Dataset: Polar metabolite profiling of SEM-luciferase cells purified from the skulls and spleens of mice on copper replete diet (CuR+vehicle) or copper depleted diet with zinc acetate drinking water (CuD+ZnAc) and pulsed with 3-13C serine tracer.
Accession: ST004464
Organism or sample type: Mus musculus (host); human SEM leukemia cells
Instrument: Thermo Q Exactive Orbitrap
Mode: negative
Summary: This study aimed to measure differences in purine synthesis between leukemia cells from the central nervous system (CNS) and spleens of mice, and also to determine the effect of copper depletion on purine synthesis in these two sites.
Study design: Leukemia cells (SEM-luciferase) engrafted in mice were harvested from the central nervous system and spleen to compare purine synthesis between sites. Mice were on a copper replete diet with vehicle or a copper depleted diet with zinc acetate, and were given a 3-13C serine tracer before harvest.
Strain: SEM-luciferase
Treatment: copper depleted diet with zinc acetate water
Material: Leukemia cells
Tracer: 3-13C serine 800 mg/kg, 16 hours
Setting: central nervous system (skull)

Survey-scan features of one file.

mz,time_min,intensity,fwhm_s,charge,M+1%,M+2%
154.002,3.79,3.8e6,17,-,-,-
260.988,3.81,4.2e7,103,1,8,-
140.982,3.81,2.6e7,52,-,-,-
231.983,3.81,2.1e7,103,-,-,-
257.869,3.81,6.7e6,15,-,-,-
202.987,3.81,4.5e6,55,-,-,-
394.752,3.81,4.5e6,29,-,-,-
236.969,3.81,4.4e6,101,-,-,-
87.885,3.83,2.7e7,36,-,-,-
201.992,3.83,9.9e6,102,-,-,-
234.970,3.83,6.0e6,44,-,-,-
791.018,3.83,5.8e6,21,-,-,-
243.985,3.83,3.6e6,26,-,-,-
197.982,3.83,3.5e6,15,-,-,-
139.989,3.85,3.4e7,8,-,-,-
217.987,3.85,2.6e7,105,1,16,-
123.999,3.85,1.3e7,95,-,-,-
257.956,3.85,3.9e6,26,-,-,-
192.979,3.85,3.2e6,45,-,-,-
306.968,3.87,6.8e6,79,-,-,-
258.012,3.87,3.6e6,6,-,-,-
155.000,3.89,3.5e7,103,1,10,-
154.997,3.91,5.5e6,37,-,-,-
618.957,3.91,3.7e6,23,-,-,-
178.987,3.94,3.2e6,53,-,-,-
198.002,3.96,4.9e6,86,-,-,-
233.977,3.96,4.8e6,63,-,-,-
394.932,3.98,9.5e6,89,-,-,-
87.997,3.98,8.4e6,39,-,-,-
382.966,3.98,4.0e6,14,-,-,-
168.046,4.02,3.3e6,15,-,-,-
91.717,4.04,3.3e6,56,-,-,-
394.939,4.06,2.4e7,95,-,-,-
261.996,4.06,6.8e6,94,-,-,-
258.004,4.06,6.6e6,55,-,-,-
259.970,4.06,5.4e6,102,-,-,-
394.988,4.08,1.6e7,80,-,-,-
175.010,4.08,7.6e6,102,-,-,-
309.985,4.10,1.0e7,93,-,-,-
139.986,4.10,5.7e6,31,-,-,-
126.986,4.10,4.5e6,70,-,-,-
228.951,4.10,3.9e6,10,-,-,-
394.917,4.10,3.6e6,23,-,-,-
397.964,4.14,4.4e7,97,-,-,-
395.175,4.14,4.5e6,53,-,-,-
151.981,4.15,1.0e7,71,-,-,-
207.983,4.15,6.2e6,44,-,-,-
258.096,4.15,5.4e6,30,-,-,-
395.180,4.15,4.3e6,21,-,-,-
394.924,4.15,3.8e6,7,-,-,-
276.988,4.17,4.2e7,85,-,-,-
110.991,4.19,1.2e8,7,-,-,-
352.981,4.19,5.3e6,82,-,-,-
134.007,4.19,5.2e6,24,-,-,-
218.990,4.19,4.7e6,23,-,-,-
394.758,4.21,5.0e6,54,-,-,-
184.023,4.21,3.9e6,10,-,-,-
106.996,4.23,1.3e7,109,-,-,-
398.968,4.23,6.9e6,94,-,-,-
308.982,4.25,6.9e7,102,-,-,-
260.993,4.25,3.8e7,90,-,-,-
394.945,4.25,2.1e7,82,-,-,-
277.996,4.25,8.3e6,100,-,-,-
197.977,4.25,6.9e6,72,-,-,-
87.997,4.27,1.1e7,21,-,-,-
87.995,4.27,6.2e6,66,-,-,-
173.007,4.27,4.1e6,18,-,-,-
88.107,4.27,3.7e6,67,-,-,-
790.943,4.29,9.5e8,68,-,-,-
793.943,4.29,6.8e7,69,1,37,-
87.883,4.29,2.3e7,33,-,-,-
91.717,4.33,3.6e6,30,-,-,-
262.989,4.35,5.1e6,32,-,-,-
174.984,4.35,3.9e6,18,-,-,-
122.991,4.37,6.1e7,41,-,-,-
278.984,4.37,6.0e6,74,-,-,-
235.978,4.37,4.6e6,99,-,-,-
92.998,4.37,3.4e6,26,-,-,-
394.966,4.38,3.3e9,98,1,16,8
306.986,4.38,7.5e8,102,1,12,-
791.946,4.38,3.4e8,68,1,65,-
233.982,4.38,3.7e7,105,-,-,-
87.885,4.38,3.5e7,29,-,-,-
138.020,4.38,3.3e7,106,-,-,-
87.997,4.38,1.1e7,13,-,-,-
301.012,4.38,1.1e7,72,-,-,-
321.986,4.38,5.0e6,26,-,-,-
154.996,4.38,4.8e6,7,-,-,-
88.105,4.38,4.2e6,72,-,-,-
138.986,4.40,5.6e8,29,-,-,-
110.991,4.40,1.3e8,16,-,-,-
352.972,4.40,3.0e7,107,-,-,-
204.979,4.40,1.3e7,103,-,-,-
257.872,4.40,7.0e6,41,-,-,-
98.743,4.40,5.9e6,92,-,-,-
205.974,4.40,5.2e6,33,-,-,-
394.752,4.40,4.3e6,23,-,-,-
795.941,4.42,7.5e6,47,-,-,-
228.997,4.42,7.0e6,15,-,-,-
398.957,4.42,6.6e6,75,-,-,-
243.985,4.42,3.3e6,28,-,-,-
189.992,4.44,7.2e6,99,-,-,-
395.001,4.44,7.1e6,8,-,-,-
139.990,4.46,3.7e7,44,-,-,-
184.023,4.46,3.7e6,23,-,-,-
263.972,4.46,3.2e6,16,-,-,-
110.991,4.48,1.2e8,20,-,-,-
275.973,4.48,8.4e6,103,-,-,-
228.979,4.48,7.4e6,24,-,-,-
259.963,4.48,3.4e6,15,-,-,-
153.997,4.50,5.3e8,103,-,-,-
154.997,4.50,6.5e6,9,-,-,-
176.984,4.50,3.5e6,18,-,-,-
135.987,4.52,7.5e6,36,-,-,-
214.987,4.52,6.9e6,93,-,-,-
304.979,4.54,1.1e7,94,-,-,-
277.976,4.56,9.2e6,103,-,-,-
257.868,4.56,5.9e6,20,-,-,-
138.992,4.58,4.2e6,15,-,-,-
228.013,4.60,2.8e7,44,1,16,-
269.039,4.60,9.5e6,55,-,-,-
178.992,4.63,1.7e7,40,-,-,-
272.003,4.63,9.1e6,47,-,-,-
181.992,4.63,4.6e6,36,-,-,-
135.030,4.63,4.1e6,20,-,-,-
137.105,4.67,7.4e6,17,-,-,-
130.088,4.67,5.7e6,17,-,-,-
89.025,4.73,7.1e6,23,-,-,-
184.961,4.73,6.4e6,25,-,-,-
812.924,4.75,1.1e7,53,1,44,-
339.201,4.77,3.9e6,25,-,-,-
426.938,4.84,1.7e7,82,-,-,-
245.039,4.86,3.4e6,135,-,-,-
416.948,5.00,8.4e6,87,-,-,-
87.885,5.00,8.2e6,44,-,-,-
594.980,5.04,3.7e6,47,-,-,-
139.990,5.11,8.5e6,16,-,-,-
395.001,5.21,3.3e6,54,-,-,-
275.014,5.25,1.6e7,88,-,-,-
89.025,5.27,8.7e6,22,-,-,-
394.988,5.27,7.6e6,59,-,-,-
99.009,5.29,4.4e6,8,-,-,-
141.020,5.29,3.5e6,18,-,-,-
110.991,5.31,1.9e7,10,-,-,-
177.041,5.31,9.3e6,22,1,7,-
758.971,5.32,1.2e7,79,-,-,-
112.988,5.34,6.9e6,6,-,-,-
99.009,5.34,6.8e6,3,-,-,-
759.974,5.38,4.6e6,74,-,-,-
139.990,5.40,4.6e6,17,-,-,-
415.010,5.42,3.2e6,23,1,19,-
85.030,5.46,4.7e6,14,-,-,-
101.025,5.46,3.5e6,44,-,-,-
102.020,5.46,3.4e6,22,-,-,-
173.009,5.50,3.8e7,23,1,7,2
142.999,5.50,2.8e7,23,1,7,-
233.031,5.50,1.9e7,29,1,13,-
111.009,5.50,1.4e7,12,1,9,-
347.027,5.50,4.3e6,20,-,-,-
129.020,5.52,4.4e7,27,1,6,-
112.988,5.52,1.5e7,16,-,-,-
99.009,5.52,1.4e7,10,1,6,-
145.015,5.52,7.6e6,30,-,-,-
111.009,5.56,1.3e7,13,1,10,-
190.036,5.56,8.3e6,29,-,-,-
362.994,5.58,1.9e7,80,-,-,-
391.034,5.58,1.4e7,29,-,-,-
390.038,5.58,4.3e6,27,-,-,-
155.000,5.58,3.7e6,22,-,-,-
409.044,5.69,5.4e6,22,-,-,-
116.072,5.86,8.9e6,22,1,7,-
122.086,5.90,4.1e6,21,-,-,-
112.988,5.94,3.4e6,9,-,-,-
114.056,6.00,1.3e7,14,1,7,-
155.001,6.02,4.3e6,22,-,-,-
128.036,6.04,5.9e6,162,-,-,-
89.025,6.04,4.5e6,17,1,6,-
275.022,6.06,3.8e6,10,-,-,-
138.986,6.10,3.5e7,15,-,-,-
391.034,6.12,1.3e7,15,-,-,-
586.994,6.12,1.1e7,15,1,28,13
99.009,6.12,4.0e6,5,-,-,-
390.038,6.12,3.6e6,13,-,-,-
364.992,6.13,1.4e8,14,1,15,9
75.009,6.13,9.6e6,14,-,-,-
321.002,6.13,6.4e6,13,-,-,-
230.011,6.15,6.5e6,9,1,14,8
274.001,6.17,2.5e7,8,1,16,10
123.999,6.17,6.5e6,13,1,9,-
101.025,6.17,5.1e6,66,-,-,-
152.996,6.17,4.1e6,12,-,-,-
518.964,6.17,3.8e6,13,1,27,-
119.035,6.17,3.7e6,21,-,-,-
333.020,6.19,1.2e7,11,1,13,10
461.076,6.19,8.7e6,20,1,18,5
242.029,6.19,7.0e6,9,1,15,-
303.037,6.19,7.0e6,18,-,-,-
383.048,6.19,6.3e6,35,1,14,-
289.029,6.19,5.8e6,13,1,21,28
138.002,6.19,5.4e6,20,1,10,-
